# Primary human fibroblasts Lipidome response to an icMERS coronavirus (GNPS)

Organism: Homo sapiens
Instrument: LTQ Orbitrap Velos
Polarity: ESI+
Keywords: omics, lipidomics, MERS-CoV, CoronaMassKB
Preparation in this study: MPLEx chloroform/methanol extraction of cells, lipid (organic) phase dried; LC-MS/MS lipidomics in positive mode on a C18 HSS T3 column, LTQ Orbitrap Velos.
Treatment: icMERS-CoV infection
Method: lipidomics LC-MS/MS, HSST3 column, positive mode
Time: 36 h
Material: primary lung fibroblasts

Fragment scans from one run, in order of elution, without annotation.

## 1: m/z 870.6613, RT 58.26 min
309.3468 100; 307.3193 63; 729.8408 49; 685.8684 33; 852.9260 18; 812.8662 11; 811.8563 10; 853.8961 6; 852.1190 4; 441.5222 4; 310.3016 3; 339.4010 3; 184.1635 3; 625.7417 3; 615.8634 3

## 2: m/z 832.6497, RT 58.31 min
184.0726 100; 146.9812 34; 649.5128 17; 124.9994 5; 341.3037 4; 627.5303 3

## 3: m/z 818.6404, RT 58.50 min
633.7355 100; 184.0720 87; 759.6936 28; 677.7485 19; 550.4751 14; 800.7876 8; 760.7731 8; 775.6625 6; 508.5839 4

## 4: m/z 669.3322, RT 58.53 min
652.1766 100; 295.2831 55; 650.7794 29; 340.0020 18; 613.5248 11; 277.3127 9; 482.5025 4; 552.8229 3; 283.3424 3; 538.6851 3

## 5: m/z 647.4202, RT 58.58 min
591.3573 100; 647.4200 89; 535.2930 52; 479.2321 9; 535.3694 4

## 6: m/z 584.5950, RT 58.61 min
566.7420 100; 524.6648 12; 538.6900 9; 284.3528 7; 548.7878 4; 312.3874 4; 567.6395 4; 522.7958 4; 565.8049 4

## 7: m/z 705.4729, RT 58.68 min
365.3294 100; 366.3244 82; 184.0494 76; 364.3029 57; 686.7015 45; 687.7654 45; 391.3373 28; 392.3602 22; 341.4176 20; 367.3300 18; 564.6805 17; 390.3350 11; 647.6114 10; 563.6250 9; 649.5593 8; 342.3203 8; 185.1389 7; 393.4171 5; 315.3394 4; 688.7220 4; 669.8903 4; 314.3042 3; 648.5953 3

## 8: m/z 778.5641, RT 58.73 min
393.3371 100; 760.6755 70; 392.3538 67; 394.3354 49; 390.2988 41; 386.3144 35; 184.0341 26; 387.3169 23; 389.3840 18; 385.2933 15; 759.7299 14; 185.0043 11; 186.0913 9; 637.6746 9; 283.2807 8

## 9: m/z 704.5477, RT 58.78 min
184.0725 100; 340.2917 55; 341.2943 38; 339.2881 33; 314.2752 10; 365.2624 8; 313.2729 7; 185.0764 5; 364.2590 5; 366.2646 4; 315.2790 4

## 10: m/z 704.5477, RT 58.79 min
365.3327 100; 364.3334 66; 366.3270 54; 686.6794 36; 340.3592 27; 391.3488 19; 341.3451 16; 563.6261 15; 339.3413 13; 392.3396 12; 390.3652 11; 184.0854 9; 685.8170 7

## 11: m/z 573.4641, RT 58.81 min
555.6504 100; 554.6455 30; 233.1239 27; 556.5666 17; 515.5931 14; 517.5182 12; 537.6135 11; 513.7238 7; 234.1643 7; 384.4654 7; 538.5282 5; 443.4604 5; 383.4548 5; 406.1243 5; 467.5710 4; 503.6105 4; 461.3979 4; 475.5157 4; 529.6402 4; 300.3507 4; 499.5083 4; 500.5583 4; 355.4067 3; 487.5533 3; 541.6362 3; 545.6675 3; 419.5109 3; 514.7078 3

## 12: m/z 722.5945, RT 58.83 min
184.0470 100; 184.9868 23; 186.0219 4

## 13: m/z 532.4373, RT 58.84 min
515.4955 100; 474.5027 7; 513.5913 7; 406.4328 4; 391.4240 4; 346.2615 4; 476.4895 4; 345.3008 3

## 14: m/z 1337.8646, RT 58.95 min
786.8458 100; 1135.1144 96; 800.9829 94; 770.7958 89; 1320.1630 80; 768.5942 75; 1231.0913 69; 711.8790 49; 972.9796 45; 1047.9794 42; 564.7198 40; 1132.2242 40; 1134.0680 40; 1244.1510 39; 1035.8938 37; 1302.0979 35; 971.0719 34; 1195.3401 29; 1319.3593 29; 566.6904 28; 971.8318 26; 673.9633 26; 568.6494 25; 873.8159 25; 735.7158 24; 951.8145 24; 432.2103 23; 602.1068 22

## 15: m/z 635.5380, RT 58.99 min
579.4846 100; 307.3566 28; 617.7510 10; 618.6279 9; 523.4303 9

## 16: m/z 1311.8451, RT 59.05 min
744.6049 100; 746.8330 74; 774.7773 30; 566.7791 22; 1294.2095 18; 761.1406 13; 1273.3057 11; 745.8746 10; 827.6553 10; 568.6019 9; 1055.8319 9; 1166.0254 8; 874.6750 8; 1161.8569 8; 1197.9818 8; 504.3236 7; 1199.8368 7; 980.0179 7; 1274.2002 7; 1280.2394 7; 766.7965 7; 635.5161 6; 601.6353 6; 1045.9576 6; 1240.1156 6; 1149.7466 6; 873.1689 6; 1209.3813 6

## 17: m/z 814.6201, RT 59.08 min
184.0486 100; 185.0103 28; 771.5874 13; 186.0149 10; 755.6898 7; 629.6747 5

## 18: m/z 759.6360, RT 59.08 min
184.0411 100; 618.6669 36; 741.7427 17; 295.3448 3; 184.9311 3

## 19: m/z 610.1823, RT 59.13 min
355.0688 100; 285.0090 27; 221.0837 26; 299.0611 21; 149.0445 16; 239.0942 16; 281.0506 13; 400.9838 11; 415.0356 10; 418.9944 7; 344.9757 5; 167.0551 5; 266.9983 4; 283.2626 3

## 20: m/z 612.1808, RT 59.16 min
357.0667 100; 355.0690 67; 356.0696 43; 221.0836 29; 285.0090 27; 149.0445 26; 287.0060 20; 239.0941 20; 299.0611 19; 301.0579 16; 402.9819 14; 417.0339 13; 223.0800 12; 281.0504 12; 286.0090 11; 420.9916 10; 283.0475 9; 300.0611 9; 241.0909 8; 222.0842 8; 167.0551 7; 282.0510 6; 240.0948 5; 346.9735 5; 151.0411 5; 401.9848 4; 400.9827 4; 416.0357 4

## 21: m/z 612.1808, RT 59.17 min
357.1031 100; 355.1893 68; 356.1737 59; 579.2401 9; 373.1573 6; 595.2698 5; 357.7123 5; 283.1219 5; 281.0864 5; 221.1297 4; 371.1526 4; 372.1571 3

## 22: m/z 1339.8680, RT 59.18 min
774.7811 100; 800.8582 35; 1322.2655 27; 769.6622 14; 1323.0081 14; 771.7928 14; 775.6591 12; 1137.0725 10; 791.9414 9; 1024.0555 9; 999.0326 8; 1304.4005 8; 1076.8971 7; 690.4354 7; 631.9235 7; 793.9784 7; 540.6048 6; 1308.0894 6; 1306.2562 6; 1182.2283 6; 772.8788 6; 1258.5068 6; 680.6022 5; 760.6285 5; 1280.3048 5; 786.0825 5; 671.7980 5; 779.8430 5

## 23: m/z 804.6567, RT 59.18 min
184.0728 100; 185.0764 16; 186.0770 15; 309.2776 9; 146.9814 5; 187.0805 4; 386.2757 4; 663.5261 4; 621.4780 3

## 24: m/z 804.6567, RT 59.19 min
619.6642 100; 745.7135 96; 786.7502 79; 419.3718 76; 663.7064 51; 418.4634 50; 635.6734 50; 420.4652 43; 184.1050 41; 605.7064 36; 761.6689 30; 390.3991 29; 386.3351 23; 787.7983 19; 309.3707 19; 387.4078 16; 745.0647 15; 415.4112 15; 746.8040 12; 385.4170 12; 621.4979 11; 623.8062 10; 772.8821 7; 536.6163 7; 591.5667 7; 606.6890 6; 389.7028 4; 388.3348 4

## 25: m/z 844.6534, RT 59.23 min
659.7262 100; 785.6991 44; 184.0670 11; 826.9863 10; 682.8494 6; 786.7822 6; 784.8990 5; 589.8085 4; 550.4688 3

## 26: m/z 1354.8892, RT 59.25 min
787.8165 100; 786.7443 100; 1337.1473 20; 771.8463 17; 746.8922 17; 814.9025 17; 774.7787 14; 1154.1831 12; 747.7482 12; 788.6603 10; 1013.1208 10; 789.6790 9; 801.8003 9; 878.8732 9; 1166.4073 8; 764.5305 8; 1323.2213 7; 550.5974 7; 999.8914 6; 386.3633 6; 808.6257 6; 593.9092 6; 775.3921 6; 958.0470 5; 809.7043 5; 556.5898 5; 1284.6816 5; 647.6060 5

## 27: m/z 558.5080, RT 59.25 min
441.4844 100; 440.4807 24; 204.1009 14; 135.0798 11; 118.1221 9; 427.4699 8; 219.1007 6; 161.0959 6; 520.5741 5; 235.1327 5; 217.1216 5; 521.5842 4; 123.1166 4; 149.0586 4; 324.3625 3; 417.2997 3; 189.1266 3

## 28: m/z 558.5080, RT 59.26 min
541.5242 100; 540.5834 69; 523.6049 64; 285.2487 40; 313.3344 37; 539.5873 22; 417.3701 15; 426.5136 9; 502.5880 9; 500.5071 8; 495.7538 6; 520.6851 5; 498.4663 5; 220.1543 5; 524.5581 4; 522.7019 4; 204.1653 4; 219.1425 4; 521.6818 4; 526.5880 3

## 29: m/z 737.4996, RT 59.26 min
368.3512 100; 311.2936 23; 184.0728 21; 123.1166 20; 102.0911 11; 185.0762 8; 394.3670 6; 186.0771 5; 116.1068 3

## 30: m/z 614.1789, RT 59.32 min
357.0663 100; 359.0640 59; 358.0666 47; 287.0057 33; 356.0693 27; 149.0443 25; 301.0579 24; 223.0798 24; 355.0686 22; 221.0835 21; 239.0938 14; 241.0906 14; 283.0470 14; 285.0087 14; 151.0410 14; 286.0089 13; 404.9783 12; 222.0840 11; 299.0604 10; 288.0060 10; 402.9801 10; 300.0609 9; 422.9886 9; 289.0026 9; 417.0324 8; 281.0500 8; 302.0591 8; 419.0315 8
